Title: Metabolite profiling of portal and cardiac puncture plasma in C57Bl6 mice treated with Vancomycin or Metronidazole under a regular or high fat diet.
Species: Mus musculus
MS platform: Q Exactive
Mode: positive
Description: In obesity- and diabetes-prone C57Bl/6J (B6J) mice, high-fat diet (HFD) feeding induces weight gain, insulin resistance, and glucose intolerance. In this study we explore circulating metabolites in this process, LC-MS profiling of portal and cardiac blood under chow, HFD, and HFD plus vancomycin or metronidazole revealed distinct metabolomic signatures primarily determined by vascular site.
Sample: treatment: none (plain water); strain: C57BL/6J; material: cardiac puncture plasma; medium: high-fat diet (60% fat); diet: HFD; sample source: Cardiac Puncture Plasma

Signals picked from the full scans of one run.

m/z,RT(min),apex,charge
74.096,0.83,1.2e6,-
163.132,0.85,8.6e5,-
130.060,0.85,4.9e5,-
171.148,0.85,5.4e5,-
173.077,0.86,3.4e5,-
74.096,0.88,9.9e5,-
184.984,0.88,5.6e5,-
173.077,0.88,3.9e5,-
130.060,0.89,5.1e5,-
100.075,0.92,2.3e5,-
223.987,0.92,4.4e5,-
114.091,0.92,2.3e5,-
130.060,0.93,5.2e5,-
173.077,0.93,3.8e5,-
130.060,0.95,5.2e5,-
171.148,0.95,5.9e5,1
177.038,0.98,3.8e5,-
194.065,0.99,2.9e5,1
100.075,0.99,2.2e5,-
266.031,1.00,1.7e5,1
223.073,1.03,4.2e5,1
206.047,1.03,1.7e5,1
171.148,1.04,5.6e5,-
130.060,1.05,4.8e5,-
211.111,1.05,2.2e5,-
250.036,1.06,1.0e6,1
171.148,1.08,5.4e5,-
250.986,1.10,1.4e6,1
369.349,1.10,1.3e6,1
196.125,1.10,2.3e5,-
163.132,1.11,8.6e5,-
74.096,1.11,7.9e5,-
171.148,1.12,5.8e5,-
151.096,1.13,2.0e6,-
114.091,1.15,2.3e5,-
473.954,1.19,2.2e5,-
130.060,1.19,5.8e5,-
168.122,1.19,4.3e5,-
212.148,1.19,2.1e5,-
519.012,1.19,1.7e5,-
241.002,1.20,7.3e5,-
171.148,1.20,5.9e5,-
135.101,1.20,2.9e5,-
130.060,1.21,5.8e5,-
163.132,1.21,7.5e5,-
85.039,1.24,2.6e5,-
163.132,1.29,8.0e5,-
130.060,1.29,6.0e5,1
296.043,1.29,3.3e5,1
173.077,1.30,2.4e5,-
130.060,1.33,5.1e5,-
79.021,1.33,6.4e5,-
171.148,1.34,5.1e5,-
140.106,1.34,2.3e5,-
239.147,1.35,9.2e5,-
116.984,1.36,5.8e5,-
114.986,1.37,5.9e5,-
310.887,1.37,6.0e5,-
508.788,1.37,3.0e5,-
314.883,1.37,1.8e5,-
409.837,1.37,1.7e5,-
102.127,1.38,1.9e5,1
344.225,1.38,1.8e5,-
283.173,1.38,1.7e5,-
312.885,1.39,5.6e5,-
506.790,1.39,3.0e5,-
163.132,1.39,7.4e5,-
308.889,1.39,2.1e5,-
217.103,1.41,2.5e5,-
256.174,1.43,4.1e5,-
300.199,1.43,4.1e5,-
76.732,1.49,1.9e5,-
706.607,1.50,2.1e5,-
79.400,1.50,1.8e5,-
689.600,1.50,1.7e5,-
76.733,1.50,4.3e5,-
696.588,1.50,3.4e5,1
768.570,1.50,3.0e5,1
687.565,1.50,3.0e5,-
76.732,1.50,2.7e5,-
296.228,1.50,2.7e5,-
76.845,1.50,2.2e5,-
371.355,1.51,1.9e6,-
293.209,1.51,4.7e5,1
135.116,1.51,4.4e5,-
121.100,1.51,3.2e5,-
175.147,1.51,4.6e5,-
277.214,1.51,4.3e5,1
161.131,1.52,5.4e5,-
295.224,1.52,1.3e6,-
367.333,1.52,1.2e6,1
319.224,1.52,1.1e6,1
311.219,1.52,4.0e5,1
736.581,1.52,3.3e5,1
684.197,1.52,3.3e5,1
688.596,1.52,3.2e5,-
149.132,1.52,3.1e5,-
301.214,1.52,2.6e5,1
219.209,1.52,2.3e5,-
372.358,1.52,1.9e5,-
133.100,1.52,1.7e5,-
205.194,1.52,1.7e5,-
279.193,1.52,3.5e5,-
147.116,1.52,3.5e5,-
673.586,1.52,1.9e5,-
758.214,1.52,1.7e5,1
666.613,1.53,9.7e5,1
383.328,1.53,8.2e5,-
776.221,1.53,3.8e5,1
698.601,1.53,3.3e5,1
774.244,1.53,2.9e5,1
339.287,1.53,1.8e5,-
243.209,1.53,3.7e5,1
700.227,1.53,3.3e5,-
701.228,1.53,2.5e5,-
351.214,1.53,2.3e5,1
305.245,1.53,2.2e5,1
712.603,1.53,2.1e5,1
532.436,1.54,5.3e5,1
658.535,1.54,5.2e5,1
660.551,1.54,3.0e5,1
684.572,1.54,2.0e5,-
610.179,1.54,7.4e5,1
702.205,1.54,6.2e5,1
636.551,1.54,3.8e5,1
219.173,1.54,3.4e5,-
708.505,1.54,2.5e5,1
515.410,1.54,2.0e5,-
257.224,1.54,1.8e5,-
738.595,1.54,1.8e5,1
612.551,1.54,1.8e5,1
680.474,1.55,2.0e6,1
536.162,1.55,1.1e6,1
638.332,1.55,5.8e5,1
626.210,1.55,4.0e5,1
634.535,1.55,3.4e5,1
516.424,1.55,2.8e5,-
670.556,1.55,2.6e5,-
610.535,1.55,2.3e5,1
688.567,1.55,1.9e5,-
730.609,1.55,1.7e5,1
203.178,1.55,1.7e5,-
544.454,1.55,1.6e5,1
621.305,1.55,3.9e5,1
86.096,1.55,3.1e5,-
638.566,1.55,2.2e5,1
628.189,1.56,8.8e5,1
552.194,1.56,2.7e5,1
371.098,1.57,1.4e6,-
576.462,1.57,2.5e5,1
447.344,1.57,8.7e5,1
419.313,1.58,1.3e6,1
391.281,1.58,1.1e6,1
554.172,1.58,8.3e5,1
682.357,1.58,5.3e5,1
371.313,1.58,3.2e5,1
423.344,1.58,3.0e5,1
488.391,1.58,2.5e5,-
409.181,1.58,2.4e5,1
373.094,1.58,2.1e5,1
531.271,1.58,1.8e6,1
548.298,1.58,1.4e6,1
223.062,1.58,6.1e5,-
372.098,1.58,3.7e5,-
463.128,1.58,3.6e5,1
445.117,1.58,3.1e5,1
688.493,1.58,2.0e5,-
72.700,1.58,1.7e5,-
72.701,1.59,3.4e5,-
363.250,1.59,8.1e5,1
393.203,1.59,3.9e5,1
297.080,1.59,3.5e5,1
745.510,1.59,2.1e5,-
480.154,1.59,1.8e5,1
377.226,1.60,5.3e5,1
475.376,1.60,3.3e5,-
473.315,1.60,1.7e5,-
576.328,1.60,1.7e5,1
448.398,1.60,1.6e5,-
403.230,1.60,3.4e5,1
405.370,1.61,2.3e5,1
732.482,1.61,2.2e5,1
469.363,1.61,1.9e5,1
172.114,1.62,1.7e6,1
558.396,1.62,6.7e5,1
420.329,1.62,6.5e5,1
431.349,1.62,5.0e5,1
353.118,1.62,3.9e5,-
460.360,1.62,3.9e5,-
446.345,1.62,3.6e5,-
572.411,1.62,2.7e5,1
461.396,1.62,2.5e5,-
474.376,1.62,2.5e5,-
447.381,1.62,2.2e5,1
788.280,1.62,1.8e5,1
407.349,1.62,1.8e5,-
632.432,1.62,1.6e5,1
544.382,1.62,6.3e5,1
281.245,1.62,5.7e5,1
397.292,1.62,3.6e5,-
